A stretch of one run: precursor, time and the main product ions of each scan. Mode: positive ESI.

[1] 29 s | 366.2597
       m/z       相対強度
=====================
    88.112        100
    88.115         83
   366.262         67
    88.117         58
   349.304         12
   240.139          8
   279.097          8
   279.186          8
   280.962          8
   283.136          8
   324.200          8
   349.193          8

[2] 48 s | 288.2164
       m/z       相対強度
=====================
   288.220        100
   288.213         90
   271.257         37
   271.262         31
   271.252         26
    85.028         10
   159.137         10
   271.241         10

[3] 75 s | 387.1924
       m/z       相対強度
=====================
   387.190        100
   387.195         67
   331.131         21
   331.139         17
    59.063          8
   105.068          8
   331.118          8
   368.952          8

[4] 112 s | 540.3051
       m/z       相対強度
=====================
   540.309        100
   540.299         60
   481.244         10
   170.123          5

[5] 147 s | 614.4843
       m/z       相対強度
=====================
   614.489        100
   614.482         65
   579.465          7
   597.458          7
   166.996          3

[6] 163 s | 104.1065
       m/z       相対強度
=====================
   104.107        100
   104.103         40
    60.086         10
    58.068          3
    60.046          3
    60.093          3
    61.057          3
    62.050          3

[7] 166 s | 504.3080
       m/z       相対強度
=====================
   504.301        100
   504.311         66
   363.289         16
   486.300         16
   486.309         10
    62.062          3

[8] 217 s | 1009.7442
       m/z       相対強度
=====================
  1009.748        100
   177.106          7
   504.443          7
   947.719          7
   947.862          7
   948.154          7
   948.919          7
   949.411          7

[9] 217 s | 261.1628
       m/z       相対強度
=====================
   244.122        100
    98.982         50
   156.904         50
   187.121         50
   200.056         50
   200.950         50
   200.978         50
   201.969         50
   202.922         50
   216.935         50
   217.018         50
   242.975         50

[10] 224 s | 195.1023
       m/z       相対強度
=====================
    89.061        100
   133.084         76
   153.072         49
    63.046         24
    88.116         24
   120.062         24

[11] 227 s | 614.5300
       m/z       相対強度
=====================
   317.259        100
   317.269         93
   614.524         60
   281.248         40
   299.256         33
   317.254         33
   597.492         33
   597.509         33

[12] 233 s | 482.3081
       m/z       相対強度
=====================
   341.307        100
   482.307        100
   482.313        100
   341.301         77
   341.291         66
   341.312         66
   465.371         55
   465.389         45

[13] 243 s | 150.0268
       m/z       相対強度
=====================
   150.026        100
   150.023         66
   122.036          8
   122.029          6
   132.102          4
    93.041          4
    70.069          2
    71.951          2
    74.072          2
    94.034          2
   105.029          2
   106.026          2
   108.051          2
   108.079          2
   121.030          2
   121.038          2

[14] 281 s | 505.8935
       m/z       相対強度
=====================
   505.897        100
   497.388         35
   497.372         30
   497.363         10
    59.061          5

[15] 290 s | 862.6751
       m/z       相対強度
=====================
   862.673        100
   862.682         77
    63.048          5
    89.064          5
   759.004          5
   769.573          5
   774.956          5
   800.665          5
   800.837          5
   801.097          5
   802.749          5
   802.837          5
   803.158          5

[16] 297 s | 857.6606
       m/z       相対強度
=====================
   857.667        100
   857.655         50
   301.141          5
   332.291          5
   610.872          5
   613.890          5
   695.345          5
   733.828          5
   735.889          5
   737.043          5
   753.792          5
   767.285          5
   795.719          5
   795.790          5
   796.049          5

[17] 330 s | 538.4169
       m/z       相対強度
=====================
   538.415        100
   505.113         31
   281.055         23
   521.148         23
   521.138         15

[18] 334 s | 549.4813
       m/z       相対強度
=====================
   549.481        100
   541.399         40
   540.883         30

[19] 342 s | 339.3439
       m/z       相対強度
=====================
   339.347        100
   322.313         15
    59.053          4

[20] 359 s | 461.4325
       m/z       相対強度
=====================
   461.426        100
   461.432         95
   445.117         41
    59.063         24
   445.108         21
   445.138         17
   452.847         17
   429.087         12
   452.841         12

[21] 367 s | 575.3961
       m/z       相対強度
=====================
   575.390        100
   575.397         68
    59.064          5
    59.059          3
   104.138          3
   248.067          3
   305.262          3
   372.238          3
   413.287          3
   438.435          3
   490.888          3
   493.882          3
   513.112          3
   515.140          3
   515.900          3
   516.263          3

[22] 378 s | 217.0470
       m/z       相対強度
=====================
   158.014        100
   158.018        100
    98.974         66
   158.009         66
   175.983         34
   217.045         34
   111.117         22
   158.002         22
   158.030         22
   173.079         22
   199.192         22

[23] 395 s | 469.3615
       m/z       相対強度
=====================
   469.364        100
   469.354         40
    57.074          5
    59.061          5
   411.882          5
   425.909          5

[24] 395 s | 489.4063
       m/z       相対強度
=====================
   489.404        100
    59.061         19
   360.928          5

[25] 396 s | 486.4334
       m/z       相対強度
=====================
   486.440        100
   486.431         84
    59.070         16
    59.060         10
    59.075         10
   322.835          5
   333.369          5
   334.182          5
   362.861          5
   410.844          5

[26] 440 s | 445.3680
       m/z       相対強度
=====================
   445.365        100
   445.374         56
   428.388         15
   307.298         10
   429.081         10
    59.061          8
   428.373          8

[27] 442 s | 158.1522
       m/z       相対強度
=====================
    98.977        100
    98.972         76
    98.981         50
   158.151         19
    98.985         17
    97.994          7
   116.949          6

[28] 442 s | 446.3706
       m/z       相対強度
=====================
   446.365        100
   446.371         69
   430.098         16
   139.074         10
   342.028         10
   430.071         10
   429.383          5
   436.701          5
   437.741          5
   438.329          5

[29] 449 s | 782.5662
       m/z       相対強度
=====================
   782.558        100
   782.570         77
   697.527         12
   720.472          8
   751.518          8

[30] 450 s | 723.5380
       m/z       相対強度
=====================
   723.534        100
   723.546         55
   133.026          3

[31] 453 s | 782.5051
       m/z       相対強度
=====================
   782.515        100
   782.503         58
   782.495         50
   184.068          8
   697.501          8

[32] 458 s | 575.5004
       m/z       相対強度
=====================
   575.505        100
   575.492         63
   575.499         63
    59.060          5
   206.088          5
   280.174          5
   357.020          5
   471.969          5
   487.921          5
   513.964          5
   515.448          5
   523.188          5
   523.246          5
   523.275          5
   545.338          5
   571.023          5
   571.543          5

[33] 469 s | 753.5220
       m/z       相対強度
=====================
   753.514        100
   753.526         64
   709.937          8
   730.534          8
   691.771          4
   694.467          4
   709.719          4
   709.840          4
   709.889          4

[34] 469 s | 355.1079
       m/z       相対強度
=====================
   355.111        100
   355.103         39
   338.335         17
   297.231         11
    59.061          5

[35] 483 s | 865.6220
       m/z       相対強度
=====================
   865.616        100
   865.629         91
   807.574         54
   807.558         47
   807.546         33
   807.602         22
   807.615         10

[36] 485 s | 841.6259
       m/z       相対強度
=====================
   841.620        100
   841.637         68
   783.560         68
   783.568         55
   783.528         25
   783.588         25
   782.544         12

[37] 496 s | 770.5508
       m/z       相対強度
=====================
   770.547        100
   747.592         12
   768.156         12
   184.063          6
   646.825          6
   653.501          6
   711.535          6

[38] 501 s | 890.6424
       m/z       相対強度
=====================
   890.635        100
   832.590         95
   890.648         62
   832.565         45
   832.582         45
   832.598         45

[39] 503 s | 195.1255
       m/z       相対強度
=====================
   195.129        100
    89.057         40
    89.068         20
   116.969         20
   151.103         20
   153.072         20
   177.108         20
    54.057         10

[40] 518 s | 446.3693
       m/z       相対強度
=====================
   446.364        100
   428.362         10
   290.289          6
   428.350          6
   430.083          6

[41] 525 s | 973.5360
       m/z       相対強度
=====================
   973.542        100
   828.566         13
   942.529         13
   943.514         13

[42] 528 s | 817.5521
       m/z       相対強度
=====================
   806.571        100
   806.551         92
   806.563         92
   817.559         87
   807.566         86
   817.551         82
   807.583         59
   806.591         41

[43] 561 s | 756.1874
       m/z       相対強度
=====================
   184.070        100
   754.282         50
   754.546         50

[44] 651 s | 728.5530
       m/z       相対強度
=====================
   728.561        100
   728.550         80
   587.547          6
   331.273          3
   462.289          3
   585.528          3
   587.509          3
   627.527          3
   637.730          3

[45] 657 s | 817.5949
       m/z       相対強度
=====================
   760.578        100
   760.590         66
   760.570         54
   760.605         39
   810.600         35
   760.562         33
   810.608         26
   810.616         26
   810.588         23
   817.594         20

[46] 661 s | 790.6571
       m/z       相対強度
=====================
   732.604        100
   732.616         95
   790.645         86
   790.661         85
   732.589         73
   732.627         61
   732.578         47

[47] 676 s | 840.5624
       m/z       相対強度
=====================
   782.593        100
   782.586         80
   840.573         71
   782.621         70
   782.605         50

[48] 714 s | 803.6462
       m/z       相対強度
=====================
   803.658        100
   803.650         96
   745.595         62
   745.579         61
   745.602         61
   745.587         57
   745.556         30

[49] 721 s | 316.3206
       m/z       相対強度
=====================
   316.319        100
   299.291         77
   299.284         53
   299.301         38
   256.963         23
   299.308         23
    59.071         15
   299.252         15
    57.077          8

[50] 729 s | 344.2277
       m/z       相対強度
=====================
   344.231        100
   327.198         48
   327.204         48
   327.081         39
   327.191         35
   344.223         35
   327.073         22
   327.004         17
   327.066         17
   327.086         13
   133.081          9
   326.997          9
    59.065          4

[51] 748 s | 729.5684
       m/z       相対強度
=====================
   729.572        100
   729.564         73
   340.297          5
   667.925          5
   676.703          5
   685.923          5
   686.167          5
   689.992          5
   693.399          5

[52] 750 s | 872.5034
       m/z       相対強度
=====================
   872.507        100
   872.491         70
   872.516         60
   872.532         55
   872.478         40
   872.662         40
   872.633         35
   872.649         35
   872.549         30
   872.729         15
   872.457         10
   872.845          5
   872.896          5
   872.996          5

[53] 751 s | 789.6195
       m/z       相対強度
=====================
   789.617        100
   727.912         15
   153.089          8
   184.076          8
   696.729          8
   702.518          8
   706.485          8
   707.669          8
   729.774          8
   732.601          8
   737.723          8

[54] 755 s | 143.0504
       m/z       相対強度
=====================
    84.083        100
   101.108         62
   101.111         62
   101.010         50
    82.994         38
    83.000         38
   101.007         38
   101.105         38
    59.062         24
   101.948         24
   143.050         24

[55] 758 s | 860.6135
       m/z       相対強度
=====================
   860.622        100
   860.601         98
   772.607         12
   117.104          6

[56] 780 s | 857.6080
       m/z       相対強度
=====================
   857.596        100
   857.613         58
   799.629          8
   826.479          8
   177.127          4

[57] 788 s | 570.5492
       m/z       相対強度
=====================
   570.541        100
   570.547         90
   570.531         90
   570.558         77
   570.450         45
   570.524         34
   570.470         30
   570.477         30
   570.574         21
   570.436         15
   570.490         12
   570.507          9
   570.602          6
   570.416          6
   571.037          3

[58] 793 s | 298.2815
       m/z       相対強度
=====================
   298.285        100
   298.280         60
   266.259         25
   248.246         20
   266.252         20
   248.237         15
   135.115         10
   150.129         10
   238.174         10
   256.965         10
    67.060          5
   263.194          5
   264.084          5
   265.245          5
   266.245          5
   266.302          5
   266.805          5
   280.162          5

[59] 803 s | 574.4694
       m/z       相対強度
=====================
   574.465        100
    59.064         22
    59.060         17
    59.069         11
    60.002          5
   107.966          5
   176.141          5
   279.154          5
   279.248          5
   296.168          5
   355.180          5
   512.194          5

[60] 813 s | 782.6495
       m/z       相対強度
=====================
   782.641        100
   782.657        100
   764.623         38
   764.635         30
   602.590         25
   764.655         21
   602.583          8
   764.596          8

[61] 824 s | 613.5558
       m/z       相対強度
=====================
   613.564        100
   613.547         72
   613.554         67
   578.515         61
   578.525         50
   578.508         28
   578.536         28
   339.286         17
   340.287         17

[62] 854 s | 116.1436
       m/z       相対強度
=====================
   116.144        100
    74.098         15

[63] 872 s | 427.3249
       m/z       相対強度
=====================
   185.111        100
   315.244        100
    59.063         50

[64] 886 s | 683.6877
       m/z       相対強度
=====================
   683.683        100
   429.087         25

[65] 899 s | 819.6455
       m/z       相対強度
=====================
   819.644        100
   819.652         66
   183.138          2

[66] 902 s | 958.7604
       m/z       相対強度
=====================
   958.756        100
   958.774         75
   958.765         72
   958.787         65
   958.734         38
   958.805         33
   958.796         33
   958.726         30
   958.822         26
   958.813         24
   958.835         22
   958.691         11
   958.844          9
   958.538          6
   958.651          6

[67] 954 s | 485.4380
       m/z       相対強度
=====================
    59.063        100
   485.442        100
    88.116         24
   427.852         24

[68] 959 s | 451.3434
       m/z       相対強度
=====================
   451.344        100
   451.338         83
    59.061         33
    59.067         22

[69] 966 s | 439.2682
       m/z       相対強度
=====================
   439.266        100
   439.272         80
   381.207         27
   183.021         20
   380.104         20
   422.349         20

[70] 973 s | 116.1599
       m/z       相対強度
=====================
    74.099        100
    72.082          5

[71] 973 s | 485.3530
       m/z       相対強度
=====================
   485.356        100
    59.062         30
    59.072         30
   301.139         20

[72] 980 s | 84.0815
       m/z       相対強度
=====================
    84.078        100
    84.082         75
    56.063          8

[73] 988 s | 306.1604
       m/z       相対強度
=====================
   306.157        100
   306.164         95
   289.274         15
    59.064          5
    59.070          5
   220.909          5

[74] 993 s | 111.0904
       m/z       相対強度
=====================
   111.090        100
   111.094         47
    68.051         10
    69.074         10
    83.058         10
    55.056          5
    68.055          5
    69.004          5
    69.067          5
    69.082          5
    70.068          5
    70.072          5
    77.037          5
    82.055          5
    95.061          5

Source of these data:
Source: Homo sapiens
Preparation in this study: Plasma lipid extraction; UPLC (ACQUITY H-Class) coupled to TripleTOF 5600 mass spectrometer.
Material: plasma
Dataset: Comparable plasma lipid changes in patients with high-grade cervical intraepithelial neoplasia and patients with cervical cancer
